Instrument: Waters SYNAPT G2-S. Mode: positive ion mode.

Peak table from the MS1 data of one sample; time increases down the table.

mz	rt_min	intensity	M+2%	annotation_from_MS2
226.118	0.88	2.2e3	-
393.982	0.94	1.3e4	-
201.956	0.94	8.8e3	-
423.007	0.94	8.1e3	-
340.102	0.94	7.8e3	-
153.041	0.94	5.9e3	-
415.963	0.94	2.7e3	-
121.040	0.94	2.2e3	-
262.128	1.02	1.4e4	-
139.003	1.02	1.4e4	-
248.149	1.02	7.2e3	-
130.050	1.02	5.4e3	-
184.059	1.02	5.3e3	-
202.118	1.02	3.4e3	-
185.103	1.02	3.0e3	-
240.108	1.02	2.9e3	-
157.013	1.02	2.8e3	-
230.186	1.02	2.8e3	-
231.159	1.02	2.7e3	-
231.145	1.02	2.7e3	-
247.107	1.02	2.4e3	-
367.149	1.08	2.4e4	2
160.108	1.08	1.7e4	-
344.058	1.08	1.2e4	-
220.119	1.08	7.3e3	-	C10H14N5O+
235.119	1.08	6.5e3	-
182.081	1.08	4.8e3	-
165.055	1.08	4.7e3	-
119.049	1.08	4.6e3	-
123.044	1.08	4.2e3	-
180.102	1.08	4.1e3	-
215.139	1.08	3.9e3	-
212.053	1.08	2.8e3	-
147.044	1.08	2.8e3	-
389.131	1.08	2.6e3	-
306.154	1.08	2.3e3	-
262.037	1.16	1.3e4	-
216.032	1.16	1.3e4	-
122.097	1.16	9.0e3	-
284.019	1.16	8.5e3	-
136.076	1.16	8.3e3	-	C8H10NO+
204.134	1.16	5.7e3	-
199.108	1.16	5.7e3	-
325.053	1.16	4.7e3	-
127.039	1.16	4.7e3	-
181.097	1.16	3.7e3	-
204.063	1.16	3.7e3	-
303.070	1.16	3.1e3	-
268.970	1.16	2.6e3	-
198.074	1.16	2.2e3	-
241.154	1.21	2.7e4	-
290.159	1.21	1.0e4	-
247.128	1.21	7.0e3	-
185.067	1.21	6.1e3	-
367.062	1.21	3.0e3	-
136.931	1.21	2.3e3	-
230.102	1.21	2.2e3	-
300.107	1.29	6.9e3	-
245.160	1.29	5.3e3	-
164.107	1.29	2.8e3	-
136.062	1.29	2.1e3	-
136.040	1.35	2.5e4	-
326.086	1.35	1.4e4	-
175.048	1.35	5.6e3	-
150.055	1.35	2.8e3	-
156.138	1.35	2.6e3	-
169.134	1.35	2.5e3	-
153.066	1.41	2.0e5	-
174.124	1.41	9.5e4	-
173.078	1.41	2.6e4	-
218.080	1.41	7.8e3	-
330.059	1.41	4.6e3	-
110.060	1.41	3.1e3	-
129.055	1.41	2.9e3	-
104.071	1.41	2.4e3	-
108.045	1.41	2.3e3	-
276.144	1.48	3.0e4	-
343.063	1.48	2.3e4	-
182.067	1.48	2.0e4	-
166.050	1.48	1.5e4	-
184.060	1.48	9.5e3	-
168.063	1.48	8.4e3	-
239.100	1.48	5.2e3	-
148.039	1.48	4.3e3	-
187.058	1.48	3.2e3	-
233.113	1.48	2.1e3	-
187.108	1.48	2.1e3	-
203.081	1.54	1.2e4	-
218.138	1.54	1.2e4	-
145.050	1.54	4.4e3	-
158.060	1.54	3.2e3	-
167.032	1.54	2.7e3	-
183.052	1.62	3.0e5	-	C6H7N4O3+
155.056	1.62	2.0e4	-
260.149	1.62	1.5e4	-
140.071	1.62	3.9e3	-
262.165	1.68	7.1e4	-
150.092	1.68	2.2e4	-
311.073	1.68	8.9e3	-
180.102	1.68	5.3e3	-
125.024	1.68	5.0e3	-
171.088	1.68	4.5e3	-
339.068	1.68	3.7e3	-
226.069	1.68	3.1e3	-
223.107	1.68	2.9e3	-
160.097	1.68	2.7e3	-
167.056	1.76	1.7e5	-
367.149	1.76	1.6e5	-	C17H23N2O7+
165.066	1.76	2.8e4	-
231.084	1.76	2.0e4	-
334.185	1.76	1.4e4	-
230.138	1.76	1.1e4	-
217.104	1.76	1.0e4	-
227.102	1.76	1.0e4	-
181.097	1.76	7.4e3	-
116.071	1.76	4.9e3	-
163.087	1.76	4.4e3	-
178.123	1.76	3.9e3	-
209.092	1.76	3.4e3	-
138.092	1.76	3.2e3	-
156.078	1.76	3.2e3	-
180.088	1.82	1.6e5	-
290.159	1.82	1.2e5	-
120.081	1.82	1.0e5	-
256.118	1.82	7.7e4	-
154.050	1.82	7.0e4	-
166.086	1.82	2.0e4	-
182.079	1.82	1.9e4	-
288.122	1.82	1.2e4	-
164.107	1.82	8.9e3	-
221.092	1.82	8.5e3	-
235.080	1.82	7.9e3	-
175.087	1.82	7.8e3	-
197.044	1.82	5.8e3	-
213.075	1.82	5.3e3	-
169.097	1.82	5.1e3	-
178.086	1.82	4.3e3	-
196.096	1.82	3.7e3	-
358.109	1.82	3.5e3	-
224.091	1.82	3.2e3	-
182.117	1.82	3.1e3	-
251.101	1.82	2.8e3	-
124.076	1.82	2.7e3	-
325.052	1.82	2.2e3	-
197.067	1.88	2.2e5	-
302.159	1.88	1.9e5	-
148.112	1.88	5.5e4	-
174.091	1.88	2.8e4	-
121.029	1.88	2.2e4	-
184.097	1.88	1.6e4	-
171.064	1.88	1.3e4	-
237.123	1.88	1.2e4	-
129.055	1.88	1.1e4	-
192.102	1.88	1.1e4	-
152.107	1.88	9.9e3	-
238.107	1.88	9.4e3	-
223.096	1.88	8.0e3	-
269.149	1.88	7.6e3	-
183.077	1.88	7.4e3	-
126.092	1.88	7.2e3	-
222.074	1.88	6.3e3	-
107.050	1.88	6.3e3	-
213.123	1.88	6.2e3	-
194.117	1.88	5.8e3	-
219.112	1.88	5.7e3	-
218.081	1.88	5.3e3	-
240.123	1.88	5.3e3	-
210.112	1.88	4.8e3	-
135.044	1.88	4.3e3	-
206.117	1.88	3.9e3	-
225.074	1.88	3.7e3	-
208.097	1.88	3.2e3	-
222.112	1.88	3.2e3	-
234.076	1.88	3.1e3	-
206.081	1.88	2.6e3	-
181.072	1.96	1.0e6	-
188.071	1.96	2.0e5	-
146.060	1.96	8.5e4	-
314.159	1.96	4.0e4	-
201.123	1.96	3.6e4	-
132.045	1.96	2.7e4	-
144.081	1.96	2.6e4	-
302.195	1.96	2.6e4	-
118.065	1.96	2.4e4	-
205.097	1.96	2.2e4	-
307.124	1.96	2.1e4	-
283.128	1.96	1.9e4	-
197.092	1.96	1.3e4	-
255.134	1.96	1.1e4	-
137.060	1.96	1.1e4	-
286.140	1.96	9.6e3	-
344.206	1.96	9.4e3	-
248.131	1.96	9.3e3	-
195.113	1.96	8.9e3	-
176.071	1.96	8.7e3	-
277.116	1.96	8.5e3	-
136.040	1.96	7.6e3	-
367.062	1.96	7.6e3	-
352.101	1.96	7.5e3	-
190.086	1.96	7.4e3	-
229.118	1.96	6.2e3	-
209.128	1.96	5.6e3	-
243.084	1.96	5.0e3	-
227.090	1.96	4.6e3	-
267.133	1.96	4.6e3	-
266.101	1.96	4.3e3	-
154.086	1.96	4.2e3	-
369.080	1.96	4.2e3	-
366.117	1.96	4.2e3	-
224.128	1.96	3.8e3	-
255.084	1.96	3.7e3	-
223.058	1.96	3.5e3	-
211.108	1.96	3.4e3	-
155.070	1.96	3.3e3	-
250.107	1.96	3.3e3	-
179.082	1.96	3.3e3	-
268.116	1.96	3.3e3	-
198.112	1.96	3.3e3	-
399.125	1.96	3.2e3	-
160.076	1.96	3.2e3	-
183.113	1.96	2.8e3	-
229.069	1.96	2.7e3	-
381.078	1.96	2.4e3	-
141.055	1.96	2.3e3	-
196.060	1.96	2.1e3	-
316.175	2.02	1.4e5	-
211.058	2.02	1.1e5	-
151.039	2.02	7.9e4	-
162.055	2.02	3.7e4	-
319.135	2.02	1.9e4	-
212.090	2.02	1.3e4	-
253.116	2.02	1.3e4	-
235.107	2.02	1.1e4	-
123.044	2.02	9.4e3	-
309.141	2.02	9.1e3	-
245.099	2.02	7.8e3	-
423.089	2.02	6.9e3	-
255.083	2.02	6.9e3	-
281.149	2.02	5.7e3	-
207.064	2.02	4.9e3	-
150.055	2.02	4.6e3	-
258.076	2.02	4.6e3	-
262.108	2.02	4.4e3	-
325.125	2.02	4.2e3	-
194.081	2.02	4.1e3	-
163.039	2.02	3.9e3	-
252.085	2.02	3.9e3	-
251.138	2.02	3.9e3	-
367.100	2.02	3.7e3	-
167.071	2.02	3.5e3	-
197.079	2.02	3.3e3	-
246.076	2.02	3.0e3	-
370.112	2.02	3.0e3	-
253.068	2.02	2.7e3	-
383.094	2.02	2.7e3	-
111.044	2.02	2.5e3	-
234.112	2.02	2.5e3	-
181.049	2.02	2.4e3	-
243.170	2.02	2.4e3	-
283.078	2.02	2.3e3	-
280.117	2.02	2.2e3	-
290.101	2.02	2.1e3	-
186.055	2.02	2.1e3	-
338.086	2.10	6.1e4	-
288.180	2.10	5.6e4	-
295.127	2.10	2.0e4	-
153.055	2.10	1.5e4	-
346.221	2.10	1.0e4	-
333.115	2.10	7.8e3	-
125.060	2.10	7.0e3	-
193.049	2.10	6.6e3	-
151.075	2.10	6.1e3	-
409.109	2.10	6.0e3	-
195.064	2.10	5.7e3	-
425.141	2.10	5.5e3	-
180.065	2.10	5.3e3	-
261.123	2.10	4.9e3	-
285.129	2.10	4.5e3	-
236.093	2.10	3.4e3	-
278.102	2.10	3.3e3	-
452.155	2.10	2.9e3	-
191.107	2.10	2.9e3	-
246.111	2.10	2.9e3	-
276.084	2.10	2.7e3	-
437.104	2.10	2.7e3	-
327.140	2.10	2.6e3	-
439.120	2.10	2.5e3	-
205.048	2.10	2.4e3	-
264.123	2.10	2.4e3	-
122.027	2.10	2.4e3	-
306.134	2.10	2.3e3	-
252.122	2.10	2.2e3	-
257.099	2.10	2.1e3	-
177.055	2.16	3.5e4	-
197.128	2.16	2.2e4	-
393.078	2.16	1.9e4	-
360.201	2.16	1.3e4	-
192.065	2.16	1.1e4	-
365.084	2.16	9.9e3	-
391.099	2.16	8.8e3	-
149.060	2.16	6.8e3	-
165.054	2.16	6.3e3	-
232.096	2.16	5.6e3	-
199.021	2.16	4.9e3	-
379.099	2.16	4.8e3	-
272.092	2.16	4.6e3	-
293.115	2.16	3.6e3	-
189.053	2.16	3.5e3	-
549.119	2.16	2.8e3	-
394.114	2.16	2.0e3	-
243.134	2.24	5.7e4	-	C11H19N2O4+
395.093	2.24	4.4e4	-
340.175	2.24	2.0e4	-
219.063	2.24	1.7e4	-
229.104	2.24	1.7e4	-
175.087	2.24	1.4e4	-
401.141	2.24	1.2e4	-
266.139	2.24	1.0e4	-
134.060	2.24	9.8e3	-
276.125	2.24	9.3e3	-
259.099	2.24	8.8e3	-
179.070	2.24	8.7e3	-
220.061	2.24	8.0e3	-
145.028	2.24	7.5e3	-
181.085	2.24	6.0e3	-
163.075	2.24	4.4e3	-
423.125	2.24	4.2e3	-
237.074	2.24	4.1e3	-
135.081	2.24	3.1e3	-
425.104	2.24	3.0e3	-
253.105	2.24	2.8e3	-
407.093	2.24	2.7e3	-
249.074	2.24	2.4e3	-
411.125	2.24	2.4e3	-
450.135	2.24	2.3e3	-
199.095	2.24	2.1e3	-
175.075	2.24	2.1e3	-
130.050	2.30	1.8e6	-
248.091	2.30	3.3e5	-
136.076	2.30	2.5e5	-
129.066	2.30	2.3e5	-
247.107	2.30	1.9e5	-
147.077	2.30	1.2e5	-
219.112	2.30	5.6e4	-
220.096	2.30	3.9e4	-
263.138	2.30	1.9e4	-
300.180	2.30	7.2e3	-
202.086	2.30	6.4e3	-
310.128	2.30	2.7e3	-
265.116	2.36	9.4e5	1
118.065	2.36	9.1e4	-
202.047	2.36	5.6e4	-
105.034	2.36	5.2e4	-
283.115	2.36	4.7e4	-
226.107	2.36	2.7e4	-
279.133	2.36	1.6e4	-
225.123	2.36	9.2e3	-
241.105	2.36	8.5e3	-
258.170	2.36	7.9e3	-
340.102	2.36	7.2e3	-
181.097	2.36	7.0e3	-
353.083	2.36	6.4e3	-
164.071	2.36	5.4e3	-
350.085	2.36	4.6e3	-
311.145	2.36	3.0e3	-
215.125	2.36	2.8e3	-
315.136	2.36	2.5e3	-
309.130	2.36	2.2e3	-
326.195	2.44	1.3e4	-
152.071	2.44	1.3e4	-
270.076	2.44	3.9e3	-
204.102	2.44	3.8e3	-
139.076	2.44	3.6e3	-
183.101	2.44	3.2e3	-
359.130	2.44	3.2e3	-
233.080	2.44	3.1e3	-
121.029	2.50	3.8e4	-
316.211	2.50	7.3e3	-
269.135	2.50	5.9e3	-
346.222	2.50	4.9e3	-
342.190	2.50	4.8e3	-
304.116	2.50	4.4e3	-
165.091	2.50	3.4e3	-
279.084	2.50	2.1e3	-
225.109	2.58	1.9e5	-
302.195	2.58	3.2e4	-
381.116	2.58	1.8e4	-
135.044	2.58	1.7e4	-
239.089	2.58	1.5e4	-
146.060	2.58	8.3e3	-
190.086	2.58	8.2e3	-
149.096	2.58	7.9e3	-
205.085	2.58	7.6e3	-
195.064	2.58	6.8e3	-
236.092	2.58	5.6e3	-
264.087	2.58	4.9e3	-
260.091	2.58	2.7e3	-
371.130	2.58	2.5e3	-
211.144	2.63	5.1e4	-
334.091	2.63	7.8e3	-
